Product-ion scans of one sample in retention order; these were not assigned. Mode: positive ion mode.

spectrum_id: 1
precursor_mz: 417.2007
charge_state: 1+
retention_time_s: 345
x: [126.1052, 314.9130, 319.2309, 329.2455, 331.2885, 332.3222, 333.0776, 357.2575, 359.2243, 371.4426, 372.4362, 399.2936, 400.1575, 409.0887]
y: [14, 14, 13, 17, 21, 30, 13, 30, 28, 13, 32, 100, 36, 30]

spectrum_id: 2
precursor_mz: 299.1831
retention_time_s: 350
x: [138.0648, 163.0728, 167.1046, 181.0832, 183.0620, 198.1127, 209.1144, 225.1462, 227.1643, 245.1548, 245.1723, 253.1790, 281.1697, 299.1838]
y: [4, 5, 14, 4, 7, 2, 5, 19, 2, 2, 2, 4, 2, 100]

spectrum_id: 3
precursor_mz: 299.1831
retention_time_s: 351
x: [167.0488, 181.0686, 183.0782, 195.2059, 198.1522, 209.0650, 211.1879, 225.1396, 239.1684, 253.2263, 255.2910, 263.1752, 281.1853, 282.2801]
y: [62, 10, 15, 11, 16, 16, 12, 45, 21, 21, 20, 18, 100, 14]

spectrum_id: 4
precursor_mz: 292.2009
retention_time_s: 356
x: [170.1384, 180.1197, 194.1965, 208.2315, 209.1545, 235.1910, 239.1183, 249.1292, 257.2343, 261.0257, 262.0750, 273.1395, 274.1983, 275.1513]
y: [9, 3, 3, 3, 10, 3, 9, 5, 17, 13, 100, 4, 46, 54]

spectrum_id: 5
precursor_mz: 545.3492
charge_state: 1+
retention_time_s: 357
x: [195.0500, 295.2434, 369.3016, 383.2575, 425.2659, 429.3260, 471.2043, 485.1043, 487.2321, 500.8598, 501.9689, 527.3448, 528.2788, 536.6794]
y: [30, 23, 17, 26, 21, 33, 32, 31, 48, 27, 17, 100, 48, 29]

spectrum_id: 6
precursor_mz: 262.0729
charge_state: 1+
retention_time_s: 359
x: [149.0596, 233.0709, 234.0754, 262.0734]
y: [1, 7, 2, 100]

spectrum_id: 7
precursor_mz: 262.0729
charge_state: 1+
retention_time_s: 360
x: [149.1472, 153.1940, 173.1884, 185.2065, 201.1526, 216.9946, 220.0670, 221.0443, 227.2843, 233.2517, 234.2160, 243.2945, 244.1951, 245.2143]
y: [27, 10, 9, 10, 9, 10, 19, 21, 42, 23, 33, 60, 100, 59]

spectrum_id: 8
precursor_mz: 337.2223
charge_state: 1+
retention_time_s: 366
x: [179.1507, 221.1216, 235.1093, 253.0412, 263.1487, 277.1173, 279.1697, 291.2112, 292.2272, 295.2021, 301.2488, 309.2698, 319.2150, 320.2048]
y: [6, 11, 8, 7, 8, 26, 22, 17, 6, 12, 6, 10, 100, 19]

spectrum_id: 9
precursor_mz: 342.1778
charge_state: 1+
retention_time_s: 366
x: [91.0539, 92.0573, 124.9317, 140.1061, 167.0239, 326.7845, 342.1790]
y: [15, 9, 2, 2, 2, 2, 100]

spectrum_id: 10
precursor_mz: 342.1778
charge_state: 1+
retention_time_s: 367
x: [91.0291, 169.1848, 172.1571, 175.0687, 279.2622, 283.1781, 286.1604, 292.3022, 297.2151, 298.3189, 307.1238, 310.2669, 314.2658, 324.2890]
y: [19, 16, 12, 17, 20, 23, 14, 12, 25, 12, 27, 23, 16, 100]

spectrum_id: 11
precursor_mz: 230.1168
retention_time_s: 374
x: [133.0147, 153.1459, 170.0948, 174.0563, 176.0478, 177.0776, 184.1833, 187.1252, 188.0976, 194.0792, 195.0533, 198.2156, 212.2321, 213.1098]
y: [13, 9, 15, 10, 13, 14, 26, 12, 20, 7, 41, 20, 88, 100]

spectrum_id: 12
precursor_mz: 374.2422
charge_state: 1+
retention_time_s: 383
x: [207.2197, 273.2078, 289.2960, 290.2289, 291.2253, 292.3049, 293.2565, 300.2251, 311.0764, 318.3198, 319.1693, 329.2574, 356.2140, 357.2470]
y: [4, 6, 7, 11, 52, 11, 5, 9, 9, 9, 100, 13, 45, 22]

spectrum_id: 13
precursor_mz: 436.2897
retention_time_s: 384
x: [98.9838, 128.9533, 142.1230, 168.7928, 171.1571, 196.0031, 218.0472, 238.7901, 268.0493, 288.1714, 289.1727, 372.2291, 373.2308, 400.3122]
y: [10, 11, 8, 5, 5, 5, 5, 4, 7, 6, 13, 11, 100, 7]

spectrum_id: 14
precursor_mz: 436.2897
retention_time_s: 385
x: [323.3857, 350.7855, 352.1165, 372.3689, 373.2654, 376.3817, 377.3477, 378.3182, 391.3998, 392.3641, 401.4423, 418.2964, 419.2679, 427.7506]
y: [4, 4, 4, 13, 100, 5, 11, 24, 30, 11, 4, 46, 39, 6]

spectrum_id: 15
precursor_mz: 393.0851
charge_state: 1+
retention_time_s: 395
x: [292.1953, 293.1918, 333.1899, 337.0303, 337.8297, 348.2314, 374.2903, 375.3106, 376.3356]
y: [15, 29, 1, 100, 1, 16, 2, 4, 2]

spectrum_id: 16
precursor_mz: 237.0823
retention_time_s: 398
x: [97.0442, 115.0024, 123.0861, 149.0753, 163.0394, 177.1800, 179.1505, 181.1253, 191.1087, 194.9926, 201.1126, 209.1447, 219.1159, 219.9762]
y: [1, 21, 3, 1, 3, 3, 3, 1, 2, 75, 2, 1, 100, 2]

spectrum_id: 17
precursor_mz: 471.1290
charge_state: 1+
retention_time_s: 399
x: [195.0790, 281.2279, 307.2065, 385.8678, 397.3837, 410.3748, 411.3472, 413.4282, 426.3161, 427.0744, 439.2887, 452.7050, 453.4398, 454.4305]
y: [23, 18, 20, 16, 36, 33, 38, 35, 31, 18, 16, 54, 100, 42]

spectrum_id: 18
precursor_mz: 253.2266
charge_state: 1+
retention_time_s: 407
x: [100.0628, 122.9496, 174.9415, 177.0482, 179.0517, 193.0388, 195.0818, 197.0409, 207.0558, 211.0243, 217.1907, 225.1433, 235.1177, 236.1843]
y: [6, 9, 9, 7, 6, 22, 21, 8, 14, 15, 29, 37, 100, 13]

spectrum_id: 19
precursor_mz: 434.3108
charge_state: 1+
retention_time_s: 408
x: [93.8738, 98.9837, 113.8971, 154.9335, 167.1264, 178.9951, 244.9949, 273.8928, 279.2452, 292.2014, 345.1971, 356.8446, 376.2592, 434.3169]
y: [6, 7, 6, 6, 6, 6, 10, 6, 5, 7, 9, 5, 100, 12]

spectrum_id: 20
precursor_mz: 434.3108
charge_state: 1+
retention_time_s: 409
x: [167.1385, 320.9536, 322.0712, 323.0269, 325.0634, 374.3900, 376.2793, 377.1240, 378.3944, 390.1734, 392.2352, 399.2982, 416.3903, 417.3010]
y: [6, 6, 5, 11, 8, 7, 100, 5, 8, 6, 18, 6, 30, 11]

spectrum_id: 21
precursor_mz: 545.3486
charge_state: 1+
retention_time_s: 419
x: [170.0753, 353.3426, 376.3267, 429.3317, 460.0918, 469.5036, 471.4664, 482.1060, 485.1840, 486.7809, 526.7134, 527.4484, 528.3401, 537.0766]
y: [57, 36, 90, 28, 28, 22, 39, 17, 74, 22, 19, 59, 100, 23]

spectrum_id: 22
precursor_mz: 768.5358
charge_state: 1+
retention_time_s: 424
x: [393.3726, 463.3907, 465.3415, 485.1829, 627.6711, 670.6228, 687.4709, 707.8688, 709.5896, 733.0311, 750.7523, 751.6777, 757.1656, 760.0308]
y: [70, 18, 35, 24, 37, 100, 22, 17, 19, 28, 42, 36, 52, 19]

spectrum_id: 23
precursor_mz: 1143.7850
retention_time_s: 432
x: [723.3651, 837.4240, 856.6952, 859.6124, 869.2877, 978.5497, 999.6964, 1024.9385, 1045.5105, 1058.6339, 1118.2129, 1122.3397, 1125.5675, 1139.4402]
y: [18, 24, 37, 20, 16, 25, 32, 16, 39, 100, 40, 38, 38, 20]

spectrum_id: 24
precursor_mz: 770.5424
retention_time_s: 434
x: [354.3065, 394.2516, 395.2977, 466.3047, 563.6885, 566.5356, 633.3491, 651.1481, 657.3126, 713.4653, 720.4584, 726.9655, 752.5115, 753.4471]
y: [29, 49, 100, 53, 50, 28, 26, 43, 28, 33, 25, 30, 30, 49]

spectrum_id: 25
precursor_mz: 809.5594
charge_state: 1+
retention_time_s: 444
x: [207.9957, 433.1675, 434.2985, 461.4228, 462.1104, 625.8030, 648.1058, 712.8788, 722.6199, 723.6328, 725.1910, 764.3818, 791.3002, 792.1050]
y: [12, 12, 100, 14, 17, 39, 11, 14, 13, 10, 24, 10, 16, 24]

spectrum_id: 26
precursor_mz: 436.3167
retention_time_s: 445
x: [267.1862, 352.2885, 362.3018, 373.3792, 376.3138, 377.3779, 378.4465, 379.2339, 390.4437, 391.4068, 393.9670, 417.4656, 418.4287, 419.3390]
y: [5, 5, 7, 5, 38, 100, 14, 5, 5, 9, 5, 7, 29, 25]

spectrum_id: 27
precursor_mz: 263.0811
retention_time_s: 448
x: [123.0048, 141.0414, 149.0072, 175.0262, 177.0469, 189.1531, 201.1167, 203.0548, 205.0904, 217.2025, 221.1047, 227.0933, 244.2181, 245.1406]
y: [16, 20, 14, 12, 21, 4, 8, 8, 4, 8, 5, 7, 4, 100]

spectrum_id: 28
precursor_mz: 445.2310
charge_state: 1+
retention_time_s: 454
x: [315.2104, 333.1244, 341.1629, 361.1592, 377.3755, 384.9174, 387.2085, 389.2675, 402.1446, 413.3666, 427.3254, 428.3503, 429.1274, 437.1953]
y: [4, 7, 5, 4, 9, 4, 6, 6, 5, 4, 21, 5, 100, 15]

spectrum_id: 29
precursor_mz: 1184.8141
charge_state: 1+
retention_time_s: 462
x: [737.7285, 817.3837, 873.1645, 1003.7969, 1038.0526, 1083.9996, 1097.8453, 1099.6260, 1119.3175, 1130.4133, 1140.9017, 1149.7495, 1153.9492, 1156.8512]
y: [21, 15, 21, 26, 22, 55, 100, 22, 41, 16, 16, 33, 32, 27]

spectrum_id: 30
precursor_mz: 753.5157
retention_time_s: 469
x: [376.3110, 377.3249, 378.3217]
y: [57, 100, 59]

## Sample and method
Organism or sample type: Homo sapiens
Acquired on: LTQ Orbitrap Velos
Sample: method: lipidomics, positive mode; material: Calu-3 2B4 cells; treatment: MERS-CoV delta4b mutant infection; time: 3 hours
Study: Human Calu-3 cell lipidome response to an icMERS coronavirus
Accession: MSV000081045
